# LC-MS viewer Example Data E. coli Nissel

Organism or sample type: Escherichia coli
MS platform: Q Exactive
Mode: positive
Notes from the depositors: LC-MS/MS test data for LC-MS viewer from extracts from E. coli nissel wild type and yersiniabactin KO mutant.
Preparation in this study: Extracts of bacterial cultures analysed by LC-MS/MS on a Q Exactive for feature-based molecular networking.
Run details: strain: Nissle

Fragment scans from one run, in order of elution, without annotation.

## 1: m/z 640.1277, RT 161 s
94.0268(70) 163.0841(215) 165.1003(86) 209.0105(70) 235.0137(252) 237.0298(176) 251.0212(70) 263.0091(122) 265.0238(126) 279.0052(114) 306.9965(137) 309.0145(207) 325.0089(216) 357.9823(69) 364.0325(244) 459.0377(73) 526.1330(65) 552.0786(67) 559.9612(75) 574.6201(73) 622.1104(68) 640.1274(999)

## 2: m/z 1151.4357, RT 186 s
181.0948(83) 182.0788(69) 210.0738(20) 227.1004(424) 251.1004(76) 269.1111(47) 311.1212(50) 337.1000(36) 341.0952(48) 365.0945(34) 383.1062(944) 401.1164(43) 587.2170(999)

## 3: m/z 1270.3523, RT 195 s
137.0233(187) 157.0607(84) 178.0506(35) 179.0340(137) 196.0604(270) 224.0554(999) 238.0707(50) 263.0549(63) 266.0660(616) 284.0760(59) 290.0656(70) 293.0763(87) 299.0763(85) 302.0668(39) 332.0765(88) 350.0875(44) 368.0975(66) 386.1085(201) 507.1244(151) 543.1269(42) 555.1258(56) 573.1320(37)

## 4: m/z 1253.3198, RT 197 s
137.0235(308) 157.0604(111) 179.0338(169) 196.0605(374) 224.0558(999) 266.0658(876) 290.0655(105) 293.0773(107) 299.0762(116) 314.0656(89) 332.0784(94) 368.0956(85) 386.1072(350) 444.7033(58) 598.7855(61) 677.9988(65) 1242.7030(70)

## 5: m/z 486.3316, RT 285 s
86.0966(999) 132.1019(24) 143.1181(37) 157.1334(40) 171.1131(31) 185.1286(39) 197.1284(44) 199.1808(48) 242.1502(349) 245.1860(115) 327.2393(132) 355.2342(74)

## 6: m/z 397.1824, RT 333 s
86.0966(131) 86.9441(43) 94.1031(51) 121.0623(154) 123.0415(516) 137.0571(218) 165.0519(65) 179.0680(71) 179.1043(108) 181.0818(49) 193.0840(155) 207.0995(329) 209.0785(999) 223.0929(77) 237.1097(272) 251.0885(72) 255.9273(56) 267.1201(531) 323.1476(160) 337.1588(61) 382.3579(49) 397.1803(668)

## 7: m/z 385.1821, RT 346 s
86.0965(43) 123.0417(556) 137.0576(199) 142.8589(33) 148.8215(34) 154.1275(40) 179.0677(94) 181.0837(122) 195.0992(52) 197.0784(281) 237.1112(269) 238.1148(35) 253.1056(51) 253.1408(54) 255.1213(63) 311.1482(109) 367.1693(42) 385.1783(999)

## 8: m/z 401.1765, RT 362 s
109.0646(53) 121.0627(261) 123.0416(999) 125.0209(98) 137.0573(655) 139.0736(66) 164.0807(53) 165.0524(85) 179.0683(203) 181.0836(101) 197.0788(326) 211.0941(240) 271.1153(260) 304.8893(60) 327.1402(100) 357.9831(56) 401.1717(144)

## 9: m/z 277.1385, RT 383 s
81.0699(28) 84.9598(36) 88.9974(606) 95.0854(20) 99.0034(15) 104.9923(193) 125.0191(35) 132.9868(16) 137.0192(14) 137.1315(12) 150.9984(24) 212.9462(74) 214.2160(14) 217.1173(37) 230.9564(56) 235.1281(64) 259.1285(19) 277.1387(999)

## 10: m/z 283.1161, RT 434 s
83.0493(31) 89.0596(38) 95.0861(37) 97.0648(40) 109.0652(34) 109.1012(38) 119.0491(999) 123.0417(75) 123.0805(87) 133.0863(27) 137.0596(45) 137.0959(36) 151.1123(30) 169.0857(33) 193.0839(26) 209.0783(176) 219.1751(32) 237.1103(32) 237.1843(40) 247.1698(38) 265.1802(54) 283.1154(273)

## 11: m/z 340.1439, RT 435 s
84.9598(999) 102.9705(213) 120.9807(99) 146.9964(33) 190.9859(32) 210.0812(36) 211.1008(638) 227.1332(43) 229.1112(405) 235.1006(41) 241.1144(35) 245.1422(42) 253.1109(416) 271.1217(320) 289.1321(110) 299.1168(313) 317.1280(263) 335.1379(31) 340.1440(52)

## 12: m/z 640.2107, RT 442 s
164.9300(999) 206.9402(49) 218.9407(83) 289.9783(32) 349.9989(96) 368.0093(118) 410.0179(92) 594.2031(246)

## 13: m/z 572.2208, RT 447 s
124.9375(280) 138.0549(32) 142.9480(999) 186.2220(23) 208.0580(53) 226.0689(139) 230.2480(298) 239.2787(21) 267.1944(40) 310.0077(90) 328.0151(137) 452.2611(57) 470.2735(134) 572.2203(824)

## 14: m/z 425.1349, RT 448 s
90.9767(127) 123.0415(224) 137.0572(92) 177.0879(40) 179.0682(34) 181.0837(97) 193.0837(59) 195.0992(45) 220.9341(145) 223.0937(27) 235.1314(29) 237.1101(145) 248.1349(24) 253.1057(27) 277.1395(35) 288.9218(60) 295.1522(78) 425.1375(999)

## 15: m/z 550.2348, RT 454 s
83.0104(35) 208.0579(495) 267.1927(160) 452.2617(999)

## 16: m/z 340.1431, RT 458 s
84.9598(999) 95.0856(26) 102.9702(164) 111.0803(28) 120.9808(96) 123.0118(35) 193.0898(33) 209.1210(29) 211.1004(906) 227.1312(25) 229.1112(672) 234.1166(26) 235.0999(79) 241.1108(53) 247.1216(41) 253.1111(570) 271.1217(473) 289.1325(141) 299.0821(28) 299.1166(592) 317.1274(191) 340.1445(55)

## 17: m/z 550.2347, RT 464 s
86.1220(29) 97.0649(46) 99.0439(39) 111.0806(66) 123.0804(47) 125.0955(32) 138.0545(34) 147.0807(88) 153.0907(60) 163.0754(112) 171.1009(40) 208.0582(503) 244.7852(32) 267.1936(165) 328.1734(33) 348.1121(31) 353.3313(30) 452.2623(999) 463.8642(28)

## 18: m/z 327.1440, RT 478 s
98.9842(101) 121.0624(342) 123.0416(999) 123.0807(159) 125.0208(236) 137.0572(737) 139.0363(64) 139.0731(109) 140.9695(59) 163.0740(83) 179.0681(145) 181.0841(153) 195.0998(98) 197.0784(675) 211.0943(72) 237.1102(111) 253.1043(225) 253.1427(75) 327.1409(576)

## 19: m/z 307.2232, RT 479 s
248.8292(18) 249.1104(84) 249.1826(743) 307.2242(999)

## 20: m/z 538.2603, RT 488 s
101.1250(47) 104.0083(631) 104.9923(999) 109.0346(48) 113.0600(59) 147.0029(378) 165.0127(70) 188.0294(272) 289.1739(59) 299.8282(45) 331.1858(332) 369.2260(54) 452.2624(474) 470.2725(798)

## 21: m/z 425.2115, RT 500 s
90.9766(151) 116.0023(99) 123.0417(327) 137.0574(102) 177.0888(81) 179.0680(147) 181.0834(115) 193.0831(102) 195.0994(83) 220.9347(179) 223.0951(91) 237.1100(344) 276.1634(201) 282.1727(180) 288.9214(91) 294.1736(135) 295.1524(148) 306.1742(143) 308.1895(179) 335.2009(999) 353.2104(81) 425.2117(280)

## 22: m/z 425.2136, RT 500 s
90.9767(328) 116.0020(101) 123.0416(590) 137.0573(181) 177.0889(120) 179.0676(91) 181.0837(155) 193.0833(195) 195.0998(95) 220.9346(243) 223.0940(146) 237.1099(435) 276.1638(179) 282.1744(160) 288.9217(151) 294.1747(136) 295.1512(184) 306.1752(95) 308.1900(160) 335.2008(999) 351.1789(98) 425.2127(417)

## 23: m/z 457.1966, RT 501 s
96.8703(57) 121.0624(434) 123.0418(999) 137.0573(831) 151.0734(66) 164.0806(110) 165.0520(99) 179.0677(123) 181.0842(145) 193.0832(212) 195.0995(82) 196.0710(67) 197.0780(194) 237.1107(103) 253.1056(64) 267.1201(78) 281.1989(53) 325.2563(59) 327.1388(84) 355.9344(64) 457.1950(72)

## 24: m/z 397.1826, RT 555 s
95.0851(58) 121.0623(130) 123.0415(494) 137.0571(239) 139.0742(62) 177.0889(108) 179.0674(106) 179.1045(60) 181.0832(77) 193.0835(228) 207.0992(158) 209.0783(999) 237.1089(367) 239.0884(60) 251.0910(75) 253.1042(53) 267.1199(303) 311.1422(79) 323.1452(102) 372.1709(67) 379.3139(107) 397.1807(788)

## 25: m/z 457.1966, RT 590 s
95.0857(75) 121.0623(273) 123.0416(999) 123.0799(105) 137.0571(888) 164.0809(66) 165.0528(116) 179.0673(154) 181.0834(191) 184.8892(121) 193.0841(166) 195.0988(102) 197.0780(253) 209.0782(78) 237.1097(91) 251.1256(70) 253.1051(85) 255.1192(64) 267.1193(127) 295.1501(101) 327.1400(106) 387.1623(62)

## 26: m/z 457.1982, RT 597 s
121.0624(336) 123.0416(999) 125.0209(74) 137.0573(827) 151.0732(90) 165.0523(90) 179.0678(155) 181.0832(139) 193.0835(176) 195.0988(156) 197.0782(200) 209.0780(77) 211.0945(76) 221.1124(82) 223.0939(71) 237.1087(156) 251.1272(98) 253.1046(137) 267.1205(104) 295.1506(120) 327.1423(86) 369.1880(93)

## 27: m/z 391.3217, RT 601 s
97.0649(25) 99.0443(20) 123.0417(35) 123.0805(20) 123.1170(18) 128.8451(16) 149.0234(216) 161.0176(16) 167.0343(18) 195.1745(15) 323.1465(53) 333.1681(30) 333.2056(30) 333.2365(29) 333.2761(547) 391.3194(999)

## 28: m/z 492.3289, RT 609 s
97.0650(42) 99.0440(26) 113.0597(29) 123.0803(34) 251.0467(459) 307.1095(602) 363.1719(999) 419.2346(433) 475.2980(133)

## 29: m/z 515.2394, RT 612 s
121.0625(138) 123.0417(999) 137.0574(433) 165.0528(66) 179.0680(142) 181.0830(121) 193.0835(133) 195.1000(101) 197.0784(214) 209.0793(80) 211.0945(61) 223.0936(95) 237.1098(357) 251.1256(95) 253.1053(104) 271.1147(63) 295.1517(85) 311.1474(119) 325.1606(108) 327.1408(62) 385.1843(101) 515.2432(95)

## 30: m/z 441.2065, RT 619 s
121.0628(129) 123.0416(999) 137.0573(361) 165.0517(58) 177.0883(94) 179.0685(152) 181.0838(177) 193.0831(214) 195.0992(96) 197.0782(120) 209.0787(66) 211.0938(74) 235.1304(94) 237.1096(452) 251.1254(284) 253.1046(152) 253.1409(78) 293.1355(112) 295.1515(58) 311.1476(219) 367.1722(61) 441.2015(360)

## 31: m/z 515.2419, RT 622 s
121.0618(105) 123.0416(999) 137.0572(490) 175.0337(107) 177.0891(70) 179.0674(154) 181.0839(185) 193.0839(146) 195.0995(201) 197.0785(231) 211.0944(110) 223.0940(87) 237.1098(311) 251.1256(74) 253.1048(147) 253.1424(69) 255.1196(80) 295.1521(100) 311.1457(196) 325.1613(118) 385.1805(82) 515.2371(242)

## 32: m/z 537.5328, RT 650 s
123.0415(34) 123.0802(21) 281.2951(296) 282.2791(999) 299.3056(190) 537.5359(50)

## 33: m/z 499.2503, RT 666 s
90.9766(550) 121.0628(143) 123.0417(999) 137.0575(351) 158.9641(474) 179.0676(279) 181.0836(347) 193.0837(184) 195.0994(276) 197.0786(186) 209.0775(121) 223.0942(119) 226.9518(475) 235.1313(210) 237.1096(578) 251.1259(224) 253.1039(165) 295.1521(218) 309.1666(126) 311.1463(234) 369.1877(134) 499.2472(522)

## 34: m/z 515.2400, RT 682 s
121.0622(95) 123.0415(999) 137.0571(457) 139.0730(68) 165.0519(84) 179.0675(209) 181.0828(242) 193.0837(171) 195.0996(179) 197.0781(307) 211.0952(129) 235.1307(90) 237.1092(354) 251.1243(142) 253.1037(135) 269.1353(73) 293.1374(107) 307.1511(76) 311.1461(98) 367.1705(72) 385.1816(101) 515.2469(186)

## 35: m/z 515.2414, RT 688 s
95.0850(78) 121.0622(125) 123.0415(999) 137.0575(393) 165.0524(94) 175.0341(87) 179.0676(140) 181.0834(220) 193.0835(172) 195.0991(180) 197.0782(247) 211.0947(93) 223.0951(73) 237.1093(406) 251.1250(126) 253.1051(113) 293.1345(90) 311.1474(150) 327.1404(83) 367.1721(77) 385.1807(130) 441.2088(76)

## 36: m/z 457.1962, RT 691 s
97.0645(80) 121.0623(190) 123.0416(999) 125.0209(106) 137.0573(609) 165.0520(160) 179.0681(138) 181.0833(221) 193.0832(234) 195.0988(126) 197.0780(311) 211.0941(97) 235.1301(75) 237.1097(235) 251.1251(80) 253.1048(145) 255.1203(70) 267.1206(179) 269.1346(97) 295.1507(125) 327.1402(83) 457.1970(142)

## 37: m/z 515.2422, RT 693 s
121.0621(91) 123.0417(999) 137.0571(432) 165.0529(80) 175.0345(80) 179.0679(242) 179.1044(77) 181.0841(240) 193.0841(125) 195.0990(145) 197.0788(322) 209.0786(99) 211.0935(122) 237.1090(329) 239.0890(85) 251.1255(120) 253.1042(139) 293.1380(91) 295.1161(78) 295.1506(96) 311.1473(100) 385.1841(142)

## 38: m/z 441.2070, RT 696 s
121.0623(112) 123.0417(999) 137.0571(336) 163.0734(73) 177.0889(76) 179.0679(218) 181.0837(221) 193.0837(209) 195.0995(119) 197.0778(155) 209.0781(87) 211.0947(94) 223.0946(84) 235.1307(108) 237.1096(523) 251.1255(297) 253.1053(161) 253.1407(82) 267.1200(122) 293.1359(80) 311.1474(247) 367.1712(95)

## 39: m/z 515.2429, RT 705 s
121.0628(121) 123.0417(999) 137.0575(447) 165.0522(101) 175.0344(84) 177.0883(109) 179.0678(168) 181.0837(196) 193.0836(157) 195.0992(188) 197.0780(226) 211.0945(115) 237.1103(324) 251.1257(127) 253.1049(180) 255.1209(91) 267.1194(121) 293.1353(90) 311.1480(115) 325.1617(74) 385.1851(87) 515.2394(252)

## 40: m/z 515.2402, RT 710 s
121.0621(87) 123.0417(999) 137.0573(401) 163.0729(88) 165.0524(103) 175.0343(123) 179.0678(195) 181.0835(259) 193.0837(136) 195.0994(160) 197.0788(312) 209.0782(87) 211.0935(96) 237.1090(400) 251.1261(136) 253.1051(117) 267.1212(131) 293.1368(102) 311.1460(164) 325.1623(150) 385.1797(95) 515.2350(268)

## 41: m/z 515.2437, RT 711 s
121.0624(141) 123.0417(999) 137.0573(515) 139.0723(90) 165.0523(127) 175.0337(158) 179.0678(232) 181.0831(246) 193.0832(137) 195.0991(213) 197.0788(288) 211.0928(107) 223.0945(111) 237.1096(351) 251.1253(138) 253.1057(136) 293.1365(93) 295.1508(100) 311.1479(112) 325.1629(99) 385.1833(155) 515.2479(228)

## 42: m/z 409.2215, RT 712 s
97.0651(82) 123.0417(391) 123.0810(79) 137.0577(130) 163.0737(91) 177.0885(184) 179.0681(494) 179.1041(146) 181.0846(86) 193.0844(134) 195.0990(182) 209.0801(107) 221.1158(130) 223.0957(120) 237.1097(946) 251.1271(82) 291.1584(146) 295.1527(85) 335.1842(81) 349.2014(84) 351.1783(279) 409.2229(999)

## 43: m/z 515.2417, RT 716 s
121.0622(113) 123.0416(999) 137.0573(473) 165.0526(84) 175.0340(107) 179.0677(196) 181.0834(250) 193.0837(175) 195.0988(243) 197.0784(216) 211.0948(117) 235.1300(84) 237.1098(394) 251.1253(164) 253.1045(124) 269.1350(77) 271.1157(81) 295.1513(92) 311.1457(199) 325.1622(103) 385.1825(131) 515.2383(320)

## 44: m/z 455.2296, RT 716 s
121.0623(178) 123.0416(889) 137.0574(185) 151.0729(118) 179.0675(167) 179.1045(108) 181.0836(228) 193.0839(357) 195.0993(218) 197.0786(124) 207.0994(197) 209.0793(455) 223.0939(141) 235.1310(132) 237.1100(396) 251.1255(125) 267.1203(430) 283.1150(156) 295.1515(342) 325.1609(170) 381.1895(135) 455.2239(999)

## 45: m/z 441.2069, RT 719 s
121.0623(133) 123.0416(999) 123.0807(64) 137.0573(370) 177.0886(102) 179.0683(212) 181.0838(210) 193.0835(290) 195.0991(137) 197.0779(194) 209.0783(102) 223.0944(85) 235.1311(119) 237.1098(513) 251.1254(295) 253.1042(168) 253.1408(91) 267.1207(84) 293.1352(115) 311.1471(281) 367.1726(83) 441.2095(380)

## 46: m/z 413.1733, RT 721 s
121.0626(146) 123.0417(999) 125.0208(107) 137.0573(309) 165.0520(83) 179.0675(104) 181.0829(133) 193.0836(226) 195.0999(103) 197.0783(115) 207.0993(78) 209.0786(866) 223.0940(506) 225.0733(151) 237.1100(92) 251.0890(131) 253.1052(161) 265.1032(97) 267.1198(77) 283.1154(296) 339.1413(100) 413.1770(324)

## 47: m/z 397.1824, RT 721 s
121.0624(120) 123.0417(527) 137.0571(156) 163.0727(60) 177.0891(113) 179.0672(96) 179.1037(72) 181.0836(109) 191.0674(52) 193.0838(278) 195.0988(106) 207.0997(186) 209.0786(999) 223.0935(92) 235.1300(64) 237.1099(548) 239.0880(57) 249.1086(63) 267.1197(244) 311.1460(64) 323.1481(120) 397.1808(929)

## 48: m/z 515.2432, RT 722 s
121.0620(100) 123.0416(999) 137.0574(564) 165.0512(113) 175.0343(183) 177.0887(79) 179.0679(189) 181.0834(225) 193.0835(229) 195.0993(193) 197.0780(280) 209.0790(94) 211.0945(153) 223.0942(115) 237.1099(495) 251.1255(170) 253.1046(157) 255.1222(90) 267.1204(109) 311.1469(148) 325.1618(139) 385.1830(154)

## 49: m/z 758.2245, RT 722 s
91.0575(323) 149.0450(103) 167.0555(297) 190.9591(30) 221.0840(59) 225.0427(163) 227.0222(38) 239.0947(206) 272.1099(29) 281.0512(116) 283.0313(51) 285.0098(68) 299.0620(999) 324.9886(30) 341.0175(44) 344.9762(169) 355.0701(130) 359.0280(390) 415.0367(130) 429.0879(109) 433.0495(36) 503.1096(63)

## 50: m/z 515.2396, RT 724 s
121.0625(117) 123.0417(999) 137.0574(480) 165.0523(131) 175.0337(134) 179.0677(258) 181.0838(272) 193.0836(140) 195.0993(180) 197.0779(270) 209.0782(96) 211.0942(174) 223.0926(92) 237.1097(389) 251.1256(163) 253.1043(100) 295.1513(80) 311.1459(174) 325.1622(116) 367.1716(84) 385.1828(127) 515.2366(225)

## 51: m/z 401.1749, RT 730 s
97.0648(49) 99.0439(49) 121.0624(120) 123.0417(999) 123.0805(74) 137.0575(468) 151.0735(49) 165.0532(61) 179.0681(160) 181.0835(132) 193.0832(84) 195.0990(90) 197.0787(399) 211.0944(325) 237.1098(86) 251.1262(47) 253.1047(132) 253.1404(82) 255.1201(60) 271.1155(214) 327.1406(108) 401.1721(360)

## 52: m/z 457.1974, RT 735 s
121.0625(171) 123.0417(999) 125.0208(76) 137.0576(701) 151.0725(71) 165.0522(150) 177.0891(68) 179.0679(204) 181.0835(119) 193.0840(189) 195.0993(155) 197.0784(323) 209.0784(75) 211.0938(127) 221.1153(68) 237.1103(168) 251.1258(76) 253.1048(130) 267.1201(145) 295.1514(125) 327.1420(177) 369.1897(87)

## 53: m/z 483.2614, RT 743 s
121.0624(172) 123.0417(999) 137.0576(323) 151.0733(88) 177.0888(139) 179.0677(289) 181.0841(316) 193.0835(200) 195.0992(299) 197.0780(116) 209.0786(161) 221.1152(131) 223.0945(128) 235.1307(171) 237.1101(683) 239.0890(100) 251.1259(188) 253.1049(115) 295.1513(423) 311.1465(171) 353.1939(139) 483.2560(622)

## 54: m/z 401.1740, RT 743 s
97.0650(53) 121.0624(112) 123.0417(999) 123.0802(46) 125.0208(80) 137.0574(611) 139.0739(67) 165.0525(73) 179.0675(179) 181.0836(129) 193.0842(61) 195.0992(92) 197.0787(350) 211.0944(294) 223.0943(49) 237.1099(123) 239.0892(50) 253.1052(109) 253.1417(79) 271.1160(280) 327.1411(119) 401.1713(341)

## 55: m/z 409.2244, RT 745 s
123.0417(377) 137.0577(104) 177.0891(155) 179.0678(388) 179.1051(97) 181.0833(117) 193.0840(142) 195.0994(224) 205.0457(72) 209.0794(76) 221.1157(86) 223.0937(133) 237.1099(920) 251.1271(65) 277.1424(91) 291.1566(117) 293.1374(92) 295.1524(64) 335.1837(62) 349.2005(64) 351.1775(274) 409.2229(999)

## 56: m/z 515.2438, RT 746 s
90.9769(59) 121.0623(92) 123.0416(999) 137.0574(423) 151.0732(63) 165.0519(82) 175.0344(199) 179.0681(183) 181.0843(204) 193.0835(110) 195.0995(120) 197.0784(240) 209.0795(78) 211.0938(81) 235.1319(68) 237.1096(315) 251.1252(66) 253.1055(88) 311.1464(142) 325.1624(93) 385.1848(106) 515.2426(256)

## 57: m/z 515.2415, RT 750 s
121.0622(87) 123.0417(999) 137.0574(446) 165.0525(78) 175.0342(140) 179.0680(139) 181.0834(241) 193.0832(192) 195.0992(177) 197.0786(241) 209.0795(82) 211.0938(113) 237.1100(369) 251.1252(76) 253.1036(161) 271.1155(87) 293.1369(105) 311.1469(142) 325.1641(100) 327.1389(75) 385.1822(109) 515.2377(352)

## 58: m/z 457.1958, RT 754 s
121.0625(261) 123.0417(999) 123.0809(62) 125.0209(87) 137.0574(683) 164.0810(58) 165.0524(100) 179.0684(154) 181.0836(159) 193.0833(162) 195.0992(183) 197.0786(252) 207.0994(67) 209.0782(84) 211.0938(116) 237.1102(109) 251.1255(91) 253.1051(116) 267.1201(138) 295.1519(76) 327.1418(83) 369.1874(84)

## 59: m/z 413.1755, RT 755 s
121.0625(147) 123.0417(985) 125.0212(111) 137.0571(375) 179.0676(187) 181.0840(128) 193.0836(136) 195.0995(100) 197.0786(147) 207.0978(93) 209.0786(999) 223.0940(552) 225.0736(147) 237.1096(171) 251.0883(151) 253.1052(101) 265.1042(112) 267.1208(110) 283.1162(404) 325.1613(95) 339.1399(109) 413.1704(519)

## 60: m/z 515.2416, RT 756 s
121.0624(87) 123.0417(999) 125.0210(61) 137.0574(488) 165.0525(94) 175.0340(218) 177.0886(86) 179.0677(174) 181.0829(154) 193.0830(92) 195.0987(140) 197.0785(305) 211.0934(77) 235.1306(72) 237.1103(390) 251.1258(118) 253.1039(66) 255.1196(72) 311.1475(141) 325.1629(119) 385.1844(109) 441.2061(74)

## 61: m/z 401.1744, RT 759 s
97.0650(47) 121.0624(122) 123.0417(999) 123.0807(58) 125.0211(56) 137.0574(429) 163.0733(48) 165.0524(88) 179.0678(153) 181.0838(111) 195.0996(88) 197.0782(390) 211.0943(219) 213.1107(49) 237.1098(88) 253.1048(94) 253.1404(75) 255.1204(52) 271.1156(219) 312.2994(49) 327.1415(89) 401.1712(249)

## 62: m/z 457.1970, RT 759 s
121.0626(247) 123.0416(999) 125.0211(56) 137.0574(675) 165.0523(112) 179.0684(146) 181.0837(183) 193.0840(180) 195.0992(124) 197.0783(283) 209.0789(70) 211.0942(131) 235.1306(59) 237.1093(165) 251.1260(56) 253.1055(133) 253.1423(68) 267.1201(79) 269.1360(61) 295.1510(81) 327.1402(105) 457.1963(93)

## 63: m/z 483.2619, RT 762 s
121.0622(151) 123.0416(999) 137.0572(274) 151.0732(88) 165.0530(89) 177.0886(122) 179.0682(260) 179.1045(94) 181.0830(245) 193.0835(220) 195.0993(343) 209.0782(123) 221.1148(116) 223.0938(159) 235.1304(166) 237.1099(617) 251.1248(171) 293.1725(102) 295.1510(378) 311.1460(156) 353.1948(106) 483.2567(661)
